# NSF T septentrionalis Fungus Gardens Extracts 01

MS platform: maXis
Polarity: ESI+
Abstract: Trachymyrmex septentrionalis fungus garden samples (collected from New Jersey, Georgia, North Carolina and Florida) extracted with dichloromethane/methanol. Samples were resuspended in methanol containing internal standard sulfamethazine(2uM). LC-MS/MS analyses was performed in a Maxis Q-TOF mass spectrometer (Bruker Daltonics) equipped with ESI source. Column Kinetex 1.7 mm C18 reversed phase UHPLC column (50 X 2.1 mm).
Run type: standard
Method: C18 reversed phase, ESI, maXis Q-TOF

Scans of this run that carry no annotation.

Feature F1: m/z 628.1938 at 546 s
223.064;0.497
225.041;0.340
266.999;0.253
281.049;0.199
285.009;0.501
299.061;0.597
355.071;1.000
356.071;0.357
357.068;0.241
359.028;0.296

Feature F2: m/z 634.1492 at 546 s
225.061;0.233
226.037;0.128
287.006;0.218
301.062;0.255
356.068;0.149
357.066;0.186
358.075;0.172
359.066;0.124
364.369;0.123
634.151;1.000

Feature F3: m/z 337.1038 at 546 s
224.121;0.080
226.207;0.034
236.880;0.075
238.251;0.065
239.087;0.130
256.266;1.000
257.267;0.072

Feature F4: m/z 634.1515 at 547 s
225.062;0.117
287.007;0.122
355.067;0.157
356.073;0.268
357.077;0.204
358.065;0.251
359.072;0.120
364.356;0.120
632.553;0.142
634.156;1.000

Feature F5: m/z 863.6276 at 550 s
283.017;0.284
289.130;1.000
290.134;0.117
528.156;0.063
577.516;0.098
747.503;0.098
806.562;0.244
844.702;0.068
859.503;0.071
861.525;0.081

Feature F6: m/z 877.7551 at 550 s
275.118;1.000
275.976;0.099
283.989;0.099
502.324;0.114
503.327;0.112
575.510;0.159
671.524;0.113
736.599;0.134
817.737;0.151
877.750;0.221

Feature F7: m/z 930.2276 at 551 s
355.070;0.231
360.030;0.264
371.099;0.172
430.086;0.231
431.085;0.368
549.482;0.186
576.500;0.192
758.587;0.479
759.592;0.405
930.222;1.000

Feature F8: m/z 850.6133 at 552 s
175.156;0.046
275.114;1.000
276.114;0.285
319.248;0.056
339.354;0.052
575.508;0.348
577.512;0.111
736.608;0.046
807.992;0.111
809.000;0.082

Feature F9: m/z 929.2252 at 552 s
280.259;0.424
299.061;0.513
355.071;0.976
356.071;0.463
357.083;0.355
359.027;0.456
373.094;0.424
430.089;0.265
758.596;0.259
929.221;1.000

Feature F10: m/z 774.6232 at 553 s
184.073;0.629
186.080;0.056
299.259;0.037
502.361;0.048
577.499;0.038
603.537;0.033
771.586;0.034
771.683;0.041
772.598;0.247
774.623;1.000

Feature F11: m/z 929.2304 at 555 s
299.064;0.565
355.070;1.000
356.068;0.830
357.073;0.593
359.030;0.490
371.103;0.379
429.091;0.517
671.525;0.410
758.594;0.637
929.227;0.795

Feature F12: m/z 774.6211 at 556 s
184.074;0.690
193.040;0.042
317.264;0.043
523.478;0.041
575.490;0.066
577.527;0.055
591.540;0.087
772.609;0.177
772.845;0.038
774.623;1.000

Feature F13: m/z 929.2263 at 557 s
355.066;0.656
356.070;0.392
357.062;0.536
359.029;0.379
371.102;0.610
373.098;0.420
446.116;0.351
758.584;0.906
759.581;0.522
929.222;1.000

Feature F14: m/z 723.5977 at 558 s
229.193;0.127
236.145;0.138
327.072;0.123
460.363;0.584
461.368;0.128
486.383;0.143
578.535;0.106
593.379;0.141
720.511;0.157
723.592;1.000

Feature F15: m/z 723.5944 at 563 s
454.222;0.252
460.359;0.386
474.378;0.386
498.382;0.239
578.520;0.310
580.354;0.435
580.514;0.239
581.362;0.237
720.534;0.659
723.600;1.000

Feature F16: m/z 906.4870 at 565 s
235.146;0.147
303.999;0.186
305.982;1.000
306.984;0.400
556.093;0.179
576.503;0.222
671.511;0.281
736.609;0.397
738.633;0.182
759.590;0.194

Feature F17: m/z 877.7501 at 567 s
275.113;1.000
276.119;0.264
671.513;0.291
672.517;0.309
758.583;0.242
817.718;0.374
817.748;0.319
831.750;0.366
875.709;0.244
877.746;0.551

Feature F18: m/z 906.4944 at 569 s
305.980;1.000
306.992;0.433
575.498;0.318
625.290;0.216
671.521;0.257
736.625;0.450
738.622;0.250
758.586;0.292
904.483;0.250
906.500;0.458

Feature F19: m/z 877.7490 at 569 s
275.118;1.000
303.145;0.380
502.333;0.184
603.529;0.165
758.600;0.237
806.582;0.213
817.733;0.362
818.753;0.187
875.648;0.154
877.752;0.621

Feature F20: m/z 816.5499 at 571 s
246.089;0.269
484.138;0.210
575.502;0.244
576.508;0.213
671.528;0.675
672.513;0.422
673.528;0.180
684.554;0.192
758.595;1.000
759.603;0.387

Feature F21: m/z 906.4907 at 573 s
266.003;0.132
305.978;1.000
306.979;0.201
530.231;0.171
601.526;0.132
602.515;0.159
671.514;0.186
737.605;0.163
758.586;0.208
906.486;0.316

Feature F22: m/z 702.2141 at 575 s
223.063;0.338
225.042;0.144
285.011;0.206
299.061;0.396
355.070;1.000
356.072;0.252
357.069;0.183
359.028;0.409
371.102;0.123
429.089;0.136

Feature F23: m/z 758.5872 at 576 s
184.073;0.782
498.381;0.122
575.497;0.093
577.515;0.086
671.522;1.000
672.523;0.444
673.533;0.113
684.559;0.099
685.555;0.083
758.587;0.384

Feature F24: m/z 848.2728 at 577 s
275.115;1.000
299.060;0.199
341.017;0.213
355.067;0.752
356.070;0.192
359.033;0.362
360.028;0.173
371.100;0.229
429.085;0.196
575.505;0.219

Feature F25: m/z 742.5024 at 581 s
474.380;0.098
475.382;0.233
476.387;0.166
499.379;0.075
500.385;0.077
603.531;0.099
738.617;1.000
739.620;0.534
740.622;0.112
742.499;0.224

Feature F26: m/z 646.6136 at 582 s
196.172;0.026
210.198;0.030
219.150;0.026
265.249;0.031
282.277;0.103
310.221;0.031
362.344;0.067
364.359;1.000
365.359;0.274
366.359;0.087

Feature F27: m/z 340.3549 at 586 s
211.152;0.053
213.108;0.043
226.137;0.071
256.265;0.123
287.086;0.055
296.330;0.033
321.272;0.048
338.283;0.038
338.335;0.092
340.359;1.000

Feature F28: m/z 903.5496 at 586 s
268.004;0.366
283.997;1.000
303.987;0.360
305.982;0.818
322.009;0.360
324.026;0.328
462.766;0.238
603.534;0.636
604.540;0.459
736.612;0.240

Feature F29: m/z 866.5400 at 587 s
289.129;1.000
291.135;0.148
575.507;0.165
625.518;0.297
749.504;0.245
750.509;0.188
808.582;0.645
809.586;0.263
810.576;0.137
863.604;0.220

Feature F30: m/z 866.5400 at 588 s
207.053;0.162
289.133;1.000
573.505;0.216
599.483;0.156
625.512;0.336
749.505;0.320
750.512;0.154
808.590;0.584
809.570;0.260
810.593;0.219

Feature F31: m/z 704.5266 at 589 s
223.063;0.234
281.045;0.214
299.058;0.453
355.071;0.388
359.028;0.504
360.030;0.189
375.305;0.192
563.498;1.000
564.505;0.534
575.499;0.185

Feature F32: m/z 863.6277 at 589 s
289.132;1.000
290.131;0.191
625.513;0.269
736.605;0.325
749.506;0.437
750.520;0.188
808.573;0.770
859.515;0.331
860.526;0.282
863.620;0.214

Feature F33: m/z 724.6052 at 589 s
178.974;0.081
239.235;0.082
314.270;0.073
458.350;0.145
460.360;0.161
486.375;0.084
579.355;0.100
721.518;0.127
722.589;1.000
724.595;0.137

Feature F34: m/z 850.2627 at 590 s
275.112;0.251
281.050;0.174
299.061;0.502
355.071;1.000
356.070;0.467
357.070;0.228
359.027;0.653
360.031;0.199
371.102;0.304
429.088;0.259

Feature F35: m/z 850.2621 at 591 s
275.116;0.321
299.062;0.353
355.070;1.000
356.070;0.446
357.072;0.234
359.028;0.504
371.109;0.220
429.091;0.302
431.086;0.136
807.994;0.216

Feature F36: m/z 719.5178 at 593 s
327.081;0.629
453.222;0.575
576.501;0.293
577.519;1.000
579.362;0.523
580.357;0.354
593.376;0.849
594.377;0.520
717.449;0.261
719.515;0.856

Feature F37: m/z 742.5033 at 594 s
474.378;0.093
475.383;0.193
476.384;0.172
477.388;0.086
499.383;0.065
603.531;0.063
738.616;1.000
739.621;0.496
740.625;0.178
742.501;0.162

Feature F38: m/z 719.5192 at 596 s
453.223;0.590
467.233;0.237
575.500;0.202
577.519;0.694
579.359;0.589
580.362;0.201
593.374;1.000
594.375;0.385
717.442;0.261
719.514;0.782

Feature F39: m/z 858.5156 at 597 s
283.019;0.339
286.048;0.202
289.127;0.169
456.375;0.136
478.338;0.131
757.596;0.138
772.568;0.325
856.526;0.186
856.723;0.199
858.519;1.000

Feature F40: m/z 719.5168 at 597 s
327.077;0.333
453.218;0.677
467.239;0.322
577.522;0.289
579.360;0.355
580.362;0.213
593.371;0.807
594.375;0.292
717.448;0.174
719.516;1.000

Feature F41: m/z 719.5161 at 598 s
453.214;0.448
454.220;0.198
461.210;0.199
467.235;0.259
575.490;0.177
576.518;0.172
577.515;0.427
579.356;0.496
593.374;0.520
719.514;1.000

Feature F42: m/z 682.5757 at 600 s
191.178;0.443
231.185;0.275
239.097;0.248
307.248;0.256
377.321;1.000
378.327;0.280
405.357;0.299
495.263;0.301
607.398;0.642
680.468;0.271

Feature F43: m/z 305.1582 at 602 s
178.122;0.146
179.096;0.110
208.106;0.126
217.891;0.116
240.871;0.132
256.880;0.111
266.126;0.129
303.118;0.121
303.352;0.078
305.157;1.000

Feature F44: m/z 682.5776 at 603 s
217.200;0.188
220.091;0.195
301.286;0.199
364.358;0.298
377.317;1.000
378.319;0.257
405.346;0.257
423.344;0.231
424.360;0.221
680.626;0.274

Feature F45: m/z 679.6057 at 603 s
175.120;0.216
205.197;0.250
259.247;0.236
310.318;0.233
377.320;1.000
378.319;0.238
405.349;0.706
424.367;0.201
495.261;0.402
563.498;0.612

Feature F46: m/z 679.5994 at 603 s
298.269;0.262
300.285;0.225
310.309;0.302
377.319;0.647
393.306;0.302
405.354;1.000
407.368;0.270
495.266;0.452
551.328;0.396
564.506;0.237

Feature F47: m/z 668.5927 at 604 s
195.115;0.160
252.230;0.152
364.361;1.000
383.215;0.178
384.322;0.265
384.382;0.174
390.380;0.280
473.008;0.161
575.507;0.225
668.599;0.810

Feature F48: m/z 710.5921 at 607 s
236.150;0.121
446.350;0.213
456.371;0.110
472.365;0.220
473.377;0.086
474.378;0.282
523.474;0.070
573.486;0.113
708.563;0.094
710.587;1.000

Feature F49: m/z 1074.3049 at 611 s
299.061;0.424
355.068;1.000
356.071;0.350
357.069;0.288
359.027;0.254
371.101;0.568
372.103;0.188
373.088;0.253
429.088;0.457
430.085;0.208

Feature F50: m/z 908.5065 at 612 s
267.998;0.110
290.208;0.080
305.981;1.000
306.980;0.247
480.239;0.068
498.173;0.070
603.543;0.081
630.237;0.070
779.513;0.075
908.501;0.275

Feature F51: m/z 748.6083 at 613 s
453.215;0.061
575.510;0.075
577.523;0.060
593.375;0.110
604.543;0.064
605.547;0.080
733.545;0.251
734.523;0.165
746.592;0.046
748.608;1.000

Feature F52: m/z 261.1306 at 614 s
184.097;0.136
190.097;0.099
202.098;0.037
202.120;0.068
230.892;0.082
235.084;0.062
261.131;1.000

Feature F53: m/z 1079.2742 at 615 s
355.070;1.000
356.071;0.812
357.071;0.558
358.070;0.474
371.098;0.346
372.103;0.416
373.098;0.427
430.090;0.420
431.089;0.541
1077.273;0.464

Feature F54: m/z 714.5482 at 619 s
299.059;0.106
377.317;0.123
433.306;1.000
434.305;0.138
474.375;0.157
575.501;0.121
601.564;0.088
710.595;0.138
711.596;0.099
714.553;0.153

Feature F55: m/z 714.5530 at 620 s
355.067;0.116
433.309;1.000
434.313;0.320
435.311;0.094
475.384;0.119
695.536;0.120
710.595;0.106
711.591;0.194
712.673;0.081
714.551;0.375

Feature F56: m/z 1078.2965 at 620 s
299.063;0.342
355.070;1.000
356.071;0.791
357.068;0.626
359.028;0.284
371.099;0.421
373.102;0.417
429.089;0.290
430.091;0.271
431.087;0.438

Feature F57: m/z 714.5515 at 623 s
378.327;0.036
379.328;0.036
433.308;1.000
434.311;0.375
435.315;0.053
575.502;0.035
695.538;0.038
710.599;0.036
711.594;0.065
714.550;0.293

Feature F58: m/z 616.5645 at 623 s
169.104;0.075
194.111;0.081
330.205;0.080
332.292;0.892
333.293;0.154
335.683;0.071
365.358;0.071
435.371;0.070
614.555;0.129
616.569;1.000

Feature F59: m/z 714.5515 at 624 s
378.325;0.028
433.307;1.000
434.310;0.164
435.320;0.054
451.315;0.051
695.537;0.056
696.539;0.029
711.597;0.040
712.594;0.032
714.552;0.201

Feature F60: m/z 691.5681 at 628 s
187.168;0.104
239.238;0.139
263.236;0.216
377.316;0.105
411.330;0.218
412.328;0.155
575.503;1.000
576.509;0.384
577.523;0.207
597.484;0.316

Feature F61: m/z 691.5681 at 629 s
261.227;0.097
314.275;0.105
337.280;0.121
393.315;0.363
394.321;0.135
411.319;0.278
575.502;1.000
576.520;0.406
597.478;0.200
691.558;0.094

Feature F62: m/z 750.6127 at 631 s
253.198;0.086
293.229;0.054
377.320;1.000
378.326;0.270
379.327;0.053
593.382;0.117
607.388;0.065
733.528;0.292
734.551;0.087
748.607;0.427

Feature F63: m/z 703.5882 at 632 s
172.077;0.120
285.014;0.141
355.062;0.171
361.031;0.123
377.319;1.000
447.346;0.298
575.502;0.182
576.518;0.126
701.387;0.120
703.589;0.755

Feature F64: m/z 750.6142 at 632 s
251.187;0.076
377.320;1.000
378.323;0.450
488.393;0.075
593.380;0.104
594.388;0.072
733.534;0.272
734.538;0.144
748.612;0.681
750.622;0.979

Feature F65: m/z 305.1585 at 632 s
211.882;0.203
249.127;0.127
253.906;0.124
276.130;0.149
279.007;0.120
305.158;1.000

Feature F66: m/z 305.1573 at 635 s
175.862;0.083
204.148;0.121
209.101;0.106
220.105;0.089
236.097;0.147
252.907;0.068
303.144;0.126
303.178;0.136
305.158;1.000

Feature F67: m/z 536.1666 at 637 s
281.052;0.523
282.281;0.507
283.041;0.240
299.063;1.000
300.066;0.372
301.067;0.214
326.965;0.261
344.979;0.410
345.977;0.262
415.037;0.244

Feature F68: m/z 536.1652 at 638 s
227.033;0.112
281.049;0.358
282.280;0.803
299.059;1.000
300.065;0.197
325.064;0.137
326.975;0.159
344.971;0.167
361.036;0.112
415.045;0.181

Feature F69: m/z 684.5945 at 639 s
189.167;0.208
199.147;0.225
300.289;0.323
317.216;0.283
377.323;1.000
378.324;0.456
496.279;0.273
564.515;0.292
664.682;0.302
682.627;0.277

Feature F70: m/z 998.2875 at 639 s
299.065;0.555
355.070;1.000
356.072;0.475
357.067;0.242
359.029;0.369
360.028;0.171
371.101;0.496
372.102;0.218
429.088;0.405
430.089;0.269

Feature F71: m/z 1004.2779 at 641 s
299.062;0.380
355.069;1.000
356.073;0.553
357.068;0.835
359.029;0.391
360.028;0.211
371.100;0.239
373.095;0.293
430.090;0.244
431.090;0.460

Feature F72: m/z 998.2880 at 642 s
285.010;0.167
299.063;0.353
355.070;1.000
356.070;0.511
357.070;0.211
359.028;0.445
360.030;0.155
371.101;0.426
429.087;0.526
430.093;0.176

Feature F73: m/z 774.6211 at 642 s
184.070;0.036
237.084;0.028
285.012;0.026
299.065;0.046
433.314;0.025
621.434;0.035
660.463;0.024
732.577;0.027
739.404;0.027
774.624;1.000

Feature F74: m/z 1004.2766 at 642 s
299.062;0.350
355.070;1.000
356.071;0.689
357.068;0.737
358.069;0.258
371.104;0.309
373.095;0.341
429.089;0.443
430.093;0.281
431.089;0.365

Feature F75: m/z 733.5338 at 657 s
236.149;0.131
456.372;0.138
474.379;1.000
475.383;0.172
480.368;0.147
481.368;0.022
498.378;0.352
499.383;0.078

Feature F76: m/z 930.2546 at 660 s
299.069;0.467
301.061;0.542
355.071;1.000
356.073;0.729
357.070;0.587
358.069;0.332
359.023;0.412
361.026;0.714
431.084;0.337
432.091;0.372

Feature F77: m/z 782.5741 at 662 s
184.072;1.000
184.104;0.057
523.381;0.054
697.541;0.129
699.550;0.092
699.603;0.076
723.499;0.086
742.510;0.085
778.652;0.107
779.531;0.083

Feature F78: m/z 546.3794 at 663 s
167.995;0.070
169.984;0.038
213.008;0.041
233.228;0.041
246.951;0.040
265.137;0.042
317.173;0.037
528.367;0.078
544.554;0.046
546.381;1.000

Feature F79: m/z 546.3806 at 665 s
203.096;0.066
224.091;0.051
291.237;0.106
383.152;0.071
391.019;0.063
396.046;0.054
452.720;0.061
513.408;0.051
544.527;0.035
546.382;1.000

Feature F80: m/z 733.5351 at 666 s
236.149;0.168
237.156;0.020
456.369;0.149
457.380;0.022
474.381;1.000
475.384;0.181
480.371;0.121
498.379;0.429
499.380;0.066

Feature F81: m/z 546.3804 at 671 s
167.995;0.094
168.981;0.049
247.031;0.057
305.021;0.042
348.975;0.057
378.335;0.046
439.799;0.050
485.321;0.043
501.287;0.049
546.378;1.000

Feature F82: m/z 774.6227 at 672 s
248.221;0.078
251.069;0.058
271.122;0.068
297.075;0.056
299.059;0.060
359.029;0.083
499.360;0.076
607.502;0.062
720.617;0.063
774.628;1.000

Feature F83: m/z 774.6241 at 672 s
195.007;0.049
355.071;0.112
357.079;0.080
359.029;0.055
610.386;0.061
719.605;0.055
720.393;0.049
771.647;0.129
772.592;0.074
774.631;1.000

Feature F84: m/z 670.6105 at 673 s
232.129;0.126
284.023;0.080
364.350;0.097
384.382;0.083
386.337;0.428
387.346;0.089
414.378;0.077
668.559;0.142
668.661;0.086
670.615;1.000

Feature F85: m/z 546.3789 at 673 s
213.061;0.053
293.136;0.119
295.151;0.113
464.398;0.093
464.441;0.083
464.971;0.059
467.455;0.083
544.279;0.082
544.377;0.097
546.381;1.000

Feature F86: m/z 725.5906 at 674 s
251.129;0.135
317.206;0.208
320.223;0.125
341.201;0.128
456.354;0.188
460.374;0.133
608.388;0.143
628.586;0.172
723.528;0.212
725.594;1.000

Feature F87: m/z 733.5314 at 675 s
236.149;0.128
456.369;0.116
474.378;1.000
475.384;0.185
480.367;0.115
481.374;0.020
498.379;0.301
499.383;0.075

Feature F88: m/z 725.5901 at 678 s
243.206;0.085
301.225;0.142
317.210;0.270
391.307;0.085
486.361;0.096
605.551;0.105
668.549;0.111
722.630;0.115
723.555;0.094
725.589;1.000

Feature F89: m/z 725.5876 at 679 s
176.126;0.146
186.110;0.145
307.253;0.152
317.207;0.727
327.257;0.125
414.204;0.213
686.475;0.143
722.171;0.152
723.675;0.146
725.587;1.000

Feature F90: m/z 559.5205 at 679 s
227.026;0.018
349.339;0.025
462.498;0.016
471.307;0.023
476.211;0.014
508.989;0.016
521.489;0.017
543.247;0.017
557.281;0.015
559.518;1.000

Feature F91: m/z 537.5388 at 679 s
267.003;0.044
281.294;0.207
282.280;1.000
283.285;0.123
299.311;0.122
310.332;0.027
311.311;0.029
324.033;0.039
402.368;0.027
443.232;0.027

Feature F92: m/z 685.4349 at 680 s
251.181;0.057
385.337;0.060
400.354;0.065
519.485;0.068
542.272;0.065
655.557;0.061
668.599;0.049
682.609;0.053
683.620;0.073
685.440;1.000

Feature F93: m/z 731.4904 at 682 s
236.148;0.436
239.232;0.249
337.164;0.406
474.381;1.000
495.268;0.246
498.379;0.231
688.450;0.246
727.605;0.371
728.624;0.267
729.631;0.249

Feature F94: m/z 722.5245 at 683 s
317.211;0.909
495.270;0.916
496.255;0.236
551.327;0.883
552.334;0.353
593.426;0.228
607.386;0.985
608.388;0.784
665.468;0.393
685.433;1.000

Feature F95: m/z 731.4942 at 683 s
236.155;0.520
378.321;0.297
439.216;0.297
456.377;0.362
474.380;1.000
498.380;0.765
601.509;0.316
686.437;0.561
727.985;0.443
729.597;0.368

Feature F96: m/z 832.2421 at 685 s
225.042;0.278
239.096;0.501
240.093;0.258
281.051;0.368
299.060;0.302
355.067;1.000
356.070;0.494
359.025;0.261
415.039;0.364
429.093;0.271

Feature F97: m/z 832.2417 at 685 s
225.045;0.229
239.096;0.293
281.049;0.182
299.061;0.515
300.061;0.200
355.072;1.000
356.070;0.337
359.029;0.233
415.036;0.218
429.088;0.184

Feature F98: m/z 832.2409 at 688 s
221.086;0.146
225.045;0.149
239.096;0.385
281.049;0.212
299.063;0.490
355.071;1.000
356.071;0.355
357.071;0.192
359.029;0.272
415.036;0.194

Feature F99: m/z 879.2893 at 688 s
215.147;0.092
217.104;0.047
237.080;1.000
238.082;0.111
239.073;0.123
295.099;0.053
299.062;0.068
311.100;0.056
627.184;0.056
809.578;0.055

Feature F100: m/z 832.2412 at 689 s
221.085;0.136
239.095;0.307
281.051;0.159
299.063;0.531
355.070;1.000
356.071;0.302
357.068;0.163
359.029;0.211
415.040;0.235
429.086;0.178
